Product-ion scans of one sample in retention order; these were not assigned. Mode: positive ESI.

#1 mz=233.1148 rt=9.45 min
233.117[100],219.028[57],205.010[26],189.018[16],201.017[10],175.001[9],172.949[5],84.960[5],156.992[4],186.998[4],171.006[4],173.013[4],186.962[3],187.031[3],182.902[2],204.968[2].

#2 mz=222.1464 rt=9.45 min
222.148[100],191.103[15],84.959[14],191.026[6],162.993[5],163.029[5],204.068[4],149.023[3],194.979[3],165.090[3],145.018[2],59.033[2].

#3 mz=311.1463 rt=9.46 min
311.142[100],123.041[25],237.109[21],232.928[13],197.076[13],84.960[11],137.057[11],181.086[9],264.873[6],288.331[6],287.879[6],208.881[6],211.208[6].

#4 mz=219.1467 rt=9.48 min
205.011[100],190.994[18],175.002[16],187.000[15],84.960[6],206.012[4],156.991[4].

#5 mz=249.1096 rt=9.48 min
220.905[100],204.987[72],203.023[63],84.960[62],205.984[48],234.953[47],235.000[46],221.032[45],165.048[44],235.994[40],189.088[36],216.989[32],202.897[32],235.093[29],186.975[28],231.094[25],174.900[21],238.913[19],156.890[18],189.039[17],53.030[16].

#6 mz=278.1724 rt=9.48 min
278.173[100],232.928[51],250.938[25],158.928[13],84.960[11],214.917[10],204.934[9],186.922[7],176.937[6],221.114[4],246.944[4],149.024[4],264.957[3],80.948[3],222.943[2].

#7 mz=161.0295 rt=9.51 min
115.015[100],129.030[89],127.035[40],159.014[26],132.958[21],96.938[20],133.025[19],146.974[17],146.993[15],113.019[14],114.948[14],147.041[12],147.018[9],119.019[7],116.966[6],88.022[5],133.064[4],130.982[4],128.964[4].

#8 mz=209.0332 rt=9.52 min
84.960[100],162.998[29],102.970[15],144.990[9],98.987[6],177.008[5].

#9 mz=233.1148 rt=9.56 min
233.114[100],219.028[57],205.009[24],189.017[17],201.018[10],175.001[9],187.002[5],84.960[5],182.905[4],172.950[4],186.968[3],171.007[3],219.073[3],156.993[3],173.013[3],187.032[3],60.081[3],201.078[2],220.030[2].

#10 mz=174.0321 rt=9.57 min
160.014[100],161.010[40],98.959[16],159.015[11],131.982[10],132.081[9],114.964[8],145.998[7],157.998[7],117.966[7],116.966[6],174.033[6],130.982[5],132.979[4],160.964[4],81.945[4].

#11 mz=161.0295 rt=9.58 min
115.014[100],129.030[94],127.035[43],159.013[25],96.938[23],132.958[22],133.025[21],146.993[16],146.973[16],114.948[15],113.019[13],147.045[12],147.018[9],119.019[8],116.966[6],133.063[5],103.939[4],88.021[4],130.981[4],97.005[4].

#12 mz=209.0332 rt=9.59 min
84.960[100],162.998[27],102.970[16],144.990[9],98.986[5],177.009[5],120.981[4],181.008[4].

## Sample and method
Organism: Mus musculus
MS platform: Q Exactive HF
Material: pancreatic islets
Project: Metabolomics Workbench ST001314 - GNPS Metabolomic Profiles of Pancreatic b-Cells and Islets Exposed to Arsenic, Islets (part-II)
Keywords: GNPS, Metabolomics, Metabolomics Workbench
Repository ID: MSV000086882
